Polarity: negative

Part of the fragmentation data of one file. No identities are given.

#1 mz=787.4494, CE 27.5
| m/z | rel. int. |
|---|---|
| 59.0126 | 46 |
| 71.0127 | 40 |
| 83.0491 | 48 |
| 96.9591 | 63 |
| 97.0650 | 44 |
| 101.0234 | 37 |
| 121.0287 | 109 |
| 163.1124 | 35 |
| 171.1022 | 64 |
| 193.1230 | 57 |
| 209.1181 | 999 |
| 210.1214 | 54 |
| 225.1495 | 95 |
| 227.1288 | 118 |
| 235.0820 | 65 |
| 243.1602 | 40 |
| 253.0932 | 139 |
| 313.0724 | 68 |
| 341.2337 | 610 |
| 342.2375 | 48 |

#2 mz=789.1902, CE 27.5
| m/z | rel. int. |
|---|---|
| 71.0126 | 39 |
| 75.0076 | 159 |
| 107.0129 | 34 |
| 117.0336 | 48 |
| 134.0366 | 430 |
| 143.0343 | 46 |
| 149.0603 | 34 |
| 151.0030 | 161 |
| 161.0451 | 77 |
| 178.9983 | 79 |
| 179.0557 | 363 |
| 193.0503 | 425 |
| 243.0300 | 73 |
| 255.0301 | 239 |
| 271.0251 | 501 |
| 272.0298 | 46 |
| 300.0279 | 999 |
| 301.0353 | 625 |
| 302.0390 | 38 |
| 355.1039 | 562 |
| 356.1072 | 41 |
| 433.0781 | 783 |
| 434.0811 | 64 |
| 463.0680 | 49 |
| 481.0786 | 61 |
| 609.1467 | 302 |
| 610.1503 | 34 |
| 789.1902 | 75 |

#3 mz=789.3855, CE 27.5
| m/z | rel. int. |
|---|---|
| 59.0125 | 77 |
| 61.9872 | 457 |
| 71.0126 | 94 |
| 78.9580 | 196 |
| 88.9870 | 173 |
| 96.9592 | 156 |
| 125.0234 | 55 |
| 152.9948 | 83 |
| 171.1025 | 75 |
| 185.1185 | 45 |
| 207.1036 | 84 |
| 209.1184 | 999 |
| 210.1220 | 70 |
| 227.1289 | 238 |
| 235.0829 | 61 |
| 245.1911 | 59 |
| 253.0938 | 184 |
| 289.1815 | 443 |
| 290.1849 | 73 |
| 307.1925 | 596 |
| 308.1959 | 64 |
| 309.2084 | 70 |
| 341.3825 | 45 |
| 360.3357 | 43 |
| 525.2670 | 46 |
| 753.4146 | 51 |
| 754.3960 | 41 |
| 789.3813 | 623 |

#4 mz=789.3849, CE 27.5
| m/z | rel. int. |
|---|---|
| 59.0126 | 50 |
| 61.9871 | 96 |
| 71.0126 | 50 |
| 83.0491 | 49 |
| 88.9868 | 38 |
| 96.9591 | 37 |
| 101.0233 | 44 |
| 163.1124 | 53 |
| 171.1021 | 52 |
| 185.1182 | 54 |
| 191.1432 | 40 |
| 207.1020 | 41 |
| 209.1181 | 999 |
| 210.1211 | 44 |
| 227.1289 | 204 |
| 235.0821 | 38 |
| 237.1123 | 31 |
| 245.1909 | 58 |
| 253.0930 | 134 |
| 289.1815 | 355 |
| 307.1922 | 403 |
| 462.0785 | 39 |
| 525.2705 | 35 |
| 607.2194 | 48 |
| 735.3962 | 68 |
| 753.4067 | 43 |
| 789.3810 | 82 |

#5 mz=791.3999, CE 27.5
| m/z | rel. int. |
|---|---|
| 61.9873 | 74 |
| 116.9276 | 45 |
| 165.1276 | 33 |
| 177.0183 | 39 |
| 209.1181 | 684 |
| 210.1195 | 42 |
| 227.1289 | 253 |
| 235.0828 | 42 |
| 236.7852 | 31 |
| 253.0933 | 83 |
| 291.1972 | 202 |
| 305.9734 | 35 |
| 307.1916 | 43 |
| 309.2076 | 999 |
| 310.2138 | 59 |
| 424.4746 | 35 |
| 445.2065 | 34 |
| 487.3449 | 50 |
| 527.2855 | 54 |
| 545.2975 | 343 |
| 546.3009 | 61 |
| 607.2139 | 40 |
| 737.4120 | 211 |
| 738.4167 | 41 |
| 755.4249 | 228 |
| 756.4311 | 56 |
| 773.3997 | 38 |
| 791.4027 | 354 |

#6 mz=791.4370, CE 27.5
| m/z | rel. int. |
|---|---|
| 61.9869 | 143 |
| 64.0905 | 97 |
| 78.9581 | 202 |
| 93.8627 | 103 |
| 152.9947 | 141 |
| 189.0199 | 94 |
| 209.1179 | 999 |
| 277.2175 | 578 |
| 318.8811 | 103 |
| 791.4359 | 416 |

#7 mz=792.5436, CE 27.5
| m/z | rel. int. |
|---|---|
| 469.3329 | 119 |
| 487.3436 | 999 |
| 488.3471 | 119 |

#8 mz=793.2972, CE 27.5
| m/z | rel. int. |
|---|---|
| 73.0283 | 54 |
| 99.9248 | 90 |
| 116.9277 | 999 |
| 117.0184 | 102 |
| 117.9278 | 49 |

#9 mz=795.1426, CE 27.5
| m/z | rel. int. |
|---|---|
| 151.0030 | 90 |
| 178.9982 | 93 |
| 214.0271 | 41 |
| 242.0220 | 40 |
| 259.0250 | 39 |
| 270.0174 | 45 |
| 271.0252 | 245 |
| 287.0202 | 146 |
| 316.0229 | 775 |
| 317.0295 | 178 |
| 463.0891 | 999 |
| 464.0922 | 96 |

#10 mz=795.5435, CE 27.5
| m/z | rel. int. |
|---|---|
| 165.1281 | 42 |
| 247.2068 | 52 |
| 291.1971 | 450 |
| 292.2001 | 42 |
| 309.2076 | 999 |
| 310.2111 | 84 |
| 485.3284 | 206 |
| 486.3303 | 32 |

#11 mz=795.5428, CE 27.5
| m/z | rel. int. |
|---|---|
| 97.0285 | 38 |
| 171.1025 | 40 |
| 195.1386 | 43 |
| 221.1546 | 39 |
| 291.1971 | 243 |
| 309.2076 | 999 |
| 310.2111 | 81 |
| 485.3282 | 881 |
| 486.3312 | 128 |

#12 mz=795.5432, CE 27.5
| m/z | rel. int. |
|---|---|
| 165.1280 | 48 |
| 247.2070 | 57 |
| 291.1972 | 471 |
| 292.2005 | 35 |
| 309.2076 | 999 |
| 310.2110 | 93 |
| 485.3286 | 200 |

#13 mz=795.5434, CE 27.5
| m/z | rel. int. |
|---|---|
| 59.0126 | 36 |
| 111.0807 | 117 |
| 116.9274 | 38 |
| 195.1388 | 88 |
| 247.2072 | 41 |
| 291.1972 | 999 |
| 292.2007 | 88 |
| 455.3176 | 143 |
| 485.3281 | 335 |
| 486.3317 | 55 |

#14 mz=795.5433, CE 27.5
| m/z | rel. int. |
|---|---|
| 97.0648 | 45 |
| 151.1120 | 38 |
| 165.1280 | 65 |
| 181.1229 | 59 |
| 191.1073 | 45 |
| 209.1180 | 349 |
| 245.1908 | 45 |
| 289.1822 | 55 |
| 307.1919 | 242 |
| 487.3437 | 999 |
| 488.3470 | 152 |

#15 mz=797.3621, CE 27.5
| m/z | rel. int. |
|---|---|
| 59.0126 | 999 |
| 71.0127 | 502 |
| 73.0284 | 465 |
| 83.0128 | 153 |
| 85.0284 | 48 |
| 89.0233 | 84 |
| 101.0235 | 451 |
| 113.0236 | 168 |
| 119.0341 | 56 |
| 131.0345 | 48 |
| 143.0345 | 49 |
| 149.0450 | 99 |
| 161.0451 | 141 |
| 221.0664 | 56 |
| 501.2873 | 109 |

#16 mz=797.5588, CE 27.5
| m/z | rel. int. |
|---|---|
| 97.0285 | 42 |
| 291.1972 | 208 |
| 309.2076 | 529 |
| 310.2110 | 42 |
| 469.3330 | 183 |
| 487.3437 | 999 |
| 488.3473 | 156 |

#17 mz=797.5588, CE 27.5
| m/z | rel. int. |
|---|---|
| 111.0806 | 127 |
| 169.1228 | 40 |
| 197.1181 | 508 |
| 211.1338 | 62 |
| 263.2021 | 36 |
| 291.1972 | 109 |
| 309.2077 | 999 |
| 310.2112 | 79 |
| 487.3437 | 171 |

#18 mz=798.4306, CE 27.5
| m/z | rel. int. |
|---|---|
| 61.9872 | 999 |

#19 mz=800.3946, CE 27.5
| m/z | rel. int. |
|---|---|
| 61.9871 | 999 |

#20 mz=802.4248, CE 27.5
| m/z | rel. int. |
|---|---|
| 61.9871 | 999 |

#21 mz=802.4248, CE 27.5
| m/z | rel. int. |
|---|---|
| 61.9871 | 999 |

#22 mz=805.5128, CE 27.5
| m/z | rel. int. |
|---|---|
| 195.1388 | 91 |
| 223.1339 | 59 |
| 253.0932 | 162 |
| 275.2020 | 59 |
| 293.2128 | 999 |
| 294.2161 | 70 |

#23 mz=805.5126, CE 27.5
| m/z | rel. int. |
|---|---|
| 111.0807 | 79 |
| 195.1388 | 54 |
| 277.2178 | 47 |
| 291.1971 | 999 |
| 292.2005 | 80 |

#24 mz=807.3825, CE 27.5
| m/z | rel. int. |
|---|---|
| 59.0126 | 999 |
| 71.0127 | 82 |
| 73.0284 | 54 |
| 96.9590 | 70 |
| 101.0234 | 117 |
| 125.0238 | 41 |
| 221.0667 | 58 |
| 451.2873 | 75 |
| 469.2970 | 340 |
| 470.3009 | 44 |
| 541.3177 | 65 |
| 559.3286 | 940 |
| 560.3325 | 146 |

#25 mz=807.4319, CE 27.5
| m/z | rel. int. |
|---|---|
| 61.9870 | 292 |
| 62.0908 | 119 |
| 76.0542 | 111 |
| 78.9578 | 111 |
| 116.9260 | 106 |
| 125.0232 | 171 |
| 127.8727 | 113 |
| 179.0829 | 146 |
| 209.1183 | 999 |
| 234.2873 | 128 |
| 253.0921 | 182 |
| 254.9387 | 126 |
| 293.2116 | 710 |
| 294.2141 | 151 |
| 487.3444 | 229 |
| 665.0608 | 137 |
| 807.4369 | 668 |

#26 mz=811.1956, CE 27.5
| m/z | rel. int. |
|---|---|
| 59.0126 | 31 |
| 71.0126 | 39 |
| 73.0283 | 43 |
| 75.0076 | 89 |
| 87.0077 | 103 |
| 89.0235 | 37 |
| 115.0029 | 42 |
| 117.0186 | 118 |
| 117.0335 | 50 |
| 134.0366 | 662 |
| 135.0292 | 377 |
| 149.0602 | 157 |
| 161.0239 | 78 |
| 175.0243 | 82 |
| 175.0395 | 31 |
| 177.0189 | 40 |
| 178.0266 | 55 |
| 193.0503 | 999 |
| 194.0538 | 40 |
| 219.0290 | 32 |
| 233.0454 | 44 |
| 237.0412 | 58 |
| 311.0777 | 265 |
| 337.0561 | 157 |
| 499.1104 | 435 |
| 500.1145 | 36 |

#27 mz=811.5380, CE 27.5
| m/z | rel. int. |
|---|---|
| 111.0806 | 133 |
| 169.1229 | 44 |
| 197.1181 | 554 |
| 211.1338 | 58 |
| 291.1973 | 109 |
| 309.2077 | 999 |
| 310.2112 | 76 |
| 453.3020 | 115 |
| 483.3121 | 64 |
| 501.3231 | 797 |
| 502.3267 | 106 |

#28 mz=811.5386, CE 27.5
| m/z | rel. int. |
|---|---|
| 123.0444 | 32 |
| 125.0964 | 45 |
| 137.0966 | 36 |
| 163.1124 | 68 |
| 185.1179 | 117 |
| 191.1438 | 80 |
| 207.1025 | 49 |
| 211.1337 | 44 |
| 225.1132 | 49 |
| 245.1911 | 166 |
| 289.1815 | 607 |
| 290.1847 | 37 |
| 291.1970 | 80 |
| 307.1920 | 999 |
| 308.1956 | 88 |
| 501.3234 | 42 |

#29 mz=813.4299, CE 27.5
| m/z | rel. int. |
|---|---|
| 59.0126 | 63 |
| 61.9870 | 44 |
| 71.0126 | 49 |
| 83.0491 | 51 |
| 89.0233 | 33 |
| 101.0235 | 41 |
| 125.0964 | 39 |
| 163.1124 | 70 |
| 185.1184 | 36 |
| 191.1440 | 43 |
| 207.1028 | 67 |
| 209.1181 | 999 |
| 210.1215 | 57 |
| 227.1290 | 135 |
| 235.0815 | 33 |
| 245.1910 | 64 |
| 253.0933 | 118 |
| 289.1815 | 392 |
| 307.1921 | 361 |
| 309.2082 | 37 |
| 753.4070 | 35 |

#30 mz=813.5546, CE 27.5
| m/z | rel. int. |
|---|---|
| 291.1972 | 211 |
| 309.2077 | 999 |
| 310.2111 | 101 |
| 311.2223 | 44 |
| 469.3343 | 39 |

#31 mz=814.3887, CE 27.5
| m/z | rel. int. |
|---|---|
| 59.0127 | 112 |
| 61.9872 | 885 |
| 71.0127 | 61 |
| 73.0284 | 74 |
| 101.0235 | 94 |
| 203.0561 | 32 |
| 485.3284 | 58 |
| 503.3391 | 999 |
| 504.3425 | 123 |
| 545.3495 | 102 |

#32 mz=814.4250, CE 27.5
| m/z | rel. int. |
|---|---|
| 61.9872 | 999 |

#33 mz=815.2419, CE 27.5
| m/z | rel. int. |
|---|---|
| 107.0129 | 62 |
| 151.0030 | 201 |
| 178.9981 | 79 |
| 226.0272 | 48 |
| 227.0342 | 37 |
| 243.0301 | 109 |
| 254.0223 | 43 |
| 255.0297 | 72 |
| 271.0252 | 653 |
| 272.0293 | 54 |
| 285.0412 | 35 |
| 299.0203 | 407 |
| 300.0277 | 652 |
| 301.0356 | 999 |
| 302.0396 | 60 |
| 447.0938 | 435 |
| 448.0960 | 32 |
| 625.1939 | 90 |
| 669.1834 | 76 |
| 771.2515 | 244 |
| 772.2589 | 38 |
| 815.2422 | 405 |

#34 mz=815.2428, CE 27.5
| m/z | rel. int. |
|---|---|
| 65.0021 | 33 |
| 107.0130 | 74 |
| 109.0286 | 32 |
| 151.0031 | 228 |
| 178.9984 | 88 |
| 199.0396 | 35 |
| 226.0274 | 50 |
| 227.0350 | 53 |
| 243.0301 | 99 |
| 254.0226 | 54 |
| 255.0299 | 79 |
| 271.0254 | 692 |
| 272.0295 | 64 |
| 299.0204 | 460 |
| 300.0280 | 719 |
| 301.0358 | 999 |
| 302.0392 | 60 |
| 447.0940 | 465 |
| 448.0990 | 40 |
| 625.1933 | 92 |
| 669.1843 | 80 |
| 771.2522 | 260 |
| 772.2580 | 31 |
| 815.2419 | 394 |

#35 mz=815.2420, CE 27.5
| m/z | rel. int. |
|---|---|
| 65.0021 | 32 |
| 107.0129 | 60 |
| 151.0030 | 215 |
| 178.9982 | 76 |
| 227.0349 | 81 |
| 243.0300 | 77 |
| 254.0225 | 32 |
| 255.0301 | 111 |
| 271.0253 | 581 |
| 272.0301 | 45 |
| 284.0330 | 79 |
| 285.0410 | 203 |
| 299.0203 | 497 |
| 300.0278 | 480 |
| 301.0357 | 999 |
| 302.0395 | 63 |
| 447.0940 | 370 |
| 448.0973 | 31 |
| 625.1935 | 88 |
| 669.1833 | 85 |
| 771.2518 | 249 |
| 772.2560 | 48 |
| 815.2413 | 344 |

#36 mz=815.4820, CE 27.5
| m/z | rel. int. |
|---|---|
| 59.0126 | 35 |
| 71.0127 | 39 |
| 78.9580 | 77 |
| 83.0492 | 37 |
| 101.0236 | 35 |
| 163.1125 | 36 |
| 171.1020 | 45 |
| 209.1183 | 999 |
| 210.1217 | 48 |
| 227.1287 | 125 |
| 235.0826 | 39 |
| 241.0117 | 35 |
| 253.0934 | 74 |
| 255.2332 | 39 |
| 277.2178 | 822 |
| 278.2215 | 64 |
| 445.2090 | 35 |
| 725.3944 | 33 |
| 797.4103 | 62 |

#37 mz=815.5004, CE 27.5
| m/z | rel. int. |
|---|---|
| 80.9640 | 999 |
| 184.1665 | 176 |
| 339.0751 | 184 |
| 769.2805 | 243 |
| 815.4968 | 639 |

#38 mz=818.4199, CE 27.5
| m/z | rel. int. |
|---|---|
| 61.9871 | 999 |

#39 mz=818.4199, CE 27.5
| m/z | rel. int. |
|---|---|
| 61.9871 | 999 |
| 487.3437 | 32 |

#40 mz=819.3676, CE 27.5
| m/z | rel. int. |
|---|---|
| 59.0126 | 999 |
| 71.0127 | 459 |
| 73.0283 | 128 |
| 83.0128 | 83 |
| 85.0284 | 239 |
| 87.0077 | 59 |
| 89.0233 | 165 |
| 96.9593 | 125 |
| 101.0235 | 246 |
| 113.0235 | 261 |
| 119.0341 | 53 |
| 119.0492 | 45 |
| 125.0237 | 135 |
| 143.0342 | 60 |
| 161.0447 | 55 |
| 209.1181 | 159 |
| 211.1341 | 143 |
| 299.0203 | 72 |
| 397.1356 | 71 |
| 467.3010 | 57 |
| 608.1345 | 43 |
| 611.3441 | 294 |
| 629.3555 | 530 |
| 630.3581 | 106 |
| 647.3663 | 173 |
| 671.3665 | 176 |
| 689.3768 | 272 |
| 690.3844 | 67 |

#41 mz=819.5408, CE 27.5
| m/z | rel. int. |
|---|---|
| 61.9871 | 999 |
| 197.1178 | 35 |
| 487.3439 | 480 |
| 488.3465 | 62 |
| 819.5406 | 334 |

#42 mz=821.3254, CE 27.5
| m/z | rel. int. |
|---|---|
| 59.0126 | 449 |
| 96.9591 | 409 |
| 98.9549 | 196 |
| 125.0238 | 49 |
| 270.0904 | 51 |
| 285.1140 | 79 |
| 298.0854 | 41 |
| 299.0931 | 81 |
| 311.0921 | 33 |
| 313.1091 | 36 |
| 314.0799 | 60 |
| 325.1082 | 36 |
| 326.0796 | 49 |
| 329.1035 | 239 |
| 341.1037 | 257 |
| 344.1270 | 327 |
| 345.1314 | 38 |
| 356.1270 | 226 |
| 359.1505 | 999 |
| 360.1549 | 81 |
| 371.1506 | 621 |
| 372.1543 | 41 |
| 389.1611 | 46 |
| 599.2508 | 983 |
| 600.2552 | 143 |

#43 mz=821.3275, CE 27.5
| m/z | rel. int. |
|---|---|
| 59.0127 | 297 |
| 71.0127 | 295 |
| 85.0284 | 97 |
| 89.0233 | 95 |
| 94.0289 | 256 |
| 101.0235 | 107 |
| 125.0238 | 129 |
| 134.0605 | 526 |
| 138.0554 | 90 |
| 152.0710 | 112 |
| 165.0191 | 90 |
| 181.0507 | 88 |
| 190.0509 | 142 |
| 221.1079 | 87 |
| 265.0983 | 96 |
| 277.0993 | 141 |
| 279.1141 | 185 |
| 305.0938 | 225 |
| 659.2358 | 284 |
| 664.2525 | 999 |
| 665.2542 | 192 |
| 687.2679 | 105 |
| 729.2773 | 220 |
| 761.3051 | 871 |
| 762.3087 | 157 |
| 771.2890 | 254 |
| 789.3027 | 87 |
| 803.3159 | 430 |

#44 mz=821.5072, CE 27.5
| m/z | rel. int. |
|---|---|
| 59.0126 | 56 |
| 71.0127 | 54 |
| 89.0233 | 39 |
| 101.0234 | 47 |
| 111.0806 | 81 |
| 161.0449 | 31 |
| 169.1228 | 38 |
| 195.1387 | 78 |
| 197.1180 | 440 |
| 211.1337 | 81 |
| 223.1339 | 51 |
| 253.0931 | 323 |
| 263.2020 | 38 |
| 275.2019 | 54 |
| 291.1971 | 148 |
| 293.2127 | 999 |
| 294.2162 | 73 |
| 309.2076 | 625 |
| 310.2109 | 46 |
| 585.4173 | 31 |

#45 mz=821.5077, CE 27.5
| m/z | rel. int. |
|---|---|
| 59.0126 | 58 |
| 61.9872 | 35 |
| 71.0127 | 60 |
| 89.0233 | 34 |
| 101.0235 | 41 |
| 111.0808 | 47 |
| 195.1388 | 82 |
| 197.1181 | 213 |
| 211.1338 | 64 |
| 223.1338 | 61 |
| 253.0931 | 283 |
| 275.2024 | 57 |
| 291.1973 | 295 |
| 292.2003 | 33 |
| 293.2128 | 999 |
| 294.2157 | 79 |
| 309.2076 | 700 |
| 310.2111 | 55 |

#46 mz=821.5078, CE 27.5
| m/z | rel. int. |
|---|---|
| 59.0126 | 52 |
| 71.0127 | 51 |
| 89.0234 | 40 |
| 101.0235 | 44 |
| 111.0807 | 93 |
| 169.1228 | 38 |
| 195.1389 | 78 |
| 197.1181 | 452 |
| 211.1339 | 74 |
| 223.1339 | 55 |
| 253.0932 | 300 |
| 275.2020 | 61 |
| 291.1973 | 155 |
| 293.2129 | 999 |
| 294.2161 | 76 |
| 309.2077 | 580 |
| 310.2108 | 43 |

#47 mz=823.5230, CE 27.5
| m/z | rel. int. |
|---|---|
| 111.0806 | 158 |
| 167.1074 | 32 |
| 179.1072 | 31 |
| 195.1389 | 97 |
| 209.1182 | 40 |
| 247.2071 | 36 |
| 291.1971 | 999 |
| 292.2004 | 77 |
| 309.2073 | 50 |

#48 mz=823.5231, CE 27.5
| m/z | rel. int. |
|---|---|
| 59.0126 | 80 |
| 71.0127 | 78 |
| 85.0283 | 64 |
| 89.0233 | 46 |
| 97.0649 | 31 |
| 101.0234 | 74 |
| 113.0234 | 38 |
| 161.0449 | 32 |
| 171.1022 | 142 |
| 183.1389 | 34 |
| 211.1338 | 151 |
| 229.1443 | 96 |
| 235.0824 | 174 |
| 253.0931 | 275 |
| 277.2177 | 999 |
| 278.2213 | 70 |
| 291.1969 | 70 |
| 309.2075 | 165 |
| 327.2182 | 759 |
| 328.2218 | 49 |
| 563.3101 | 32 |

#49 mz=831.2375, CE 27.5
| m/z | rel. int. |
|---|---|
| 59.0127 | 31 |
| 61.9872 | 58 |
| 107.0128 | 65 |
| 121.0285 | 34 |
| 151.0031 | 236 |
| 178.9983 | 78 |
| 199.0383 | 31 |
| 226.0271 | 40 |
| 227.0351 | 52 |
| 243.0302 | 98 |
| 255.0302 | 48 |
| 271.0254 | 723 |
| 272.0306 | 59 |
| 287.0201 | 34 |
| 299.0204 | 603 |
| 300.0279 | 544 |
| 301.0358 | 999 |
| 302.0390 | 60 |
| 315.0169 | 32 |
| 316.0234 | 33 |
| 463.0892 | 356 |
| 519.3348 | 45 |
| 520.3384 | 45 |
| 625.1953 | 111 |
| 669.1841 | 159 |
| 787.2461 | 222 |
| 788.2507 | 34 |
| 831.2369 | 346 |

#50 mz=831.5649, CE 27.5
| m/z | rel. int. |
|---|---|
| 171.1021 | 63 |
| 209.1179 | 36 |
| 211.1338 | 64 |
| 229.1445 | 31 |
| 327.2181 | 455 |
| 328.2212 | 37 |
| 503.3386 | 999 |
| 504.3420 | 140 |

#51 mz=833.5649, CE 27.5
| m/z | rel. int. |
|---|---|
| 85.0284 | 55 |
| 171.1021 | 141 |
| 209.1182 | 32 |
| 211.1338 | 136 |
| 229.1445 | 103 |
| 327.2183 | 999 |
| 328.2215 | 87 |
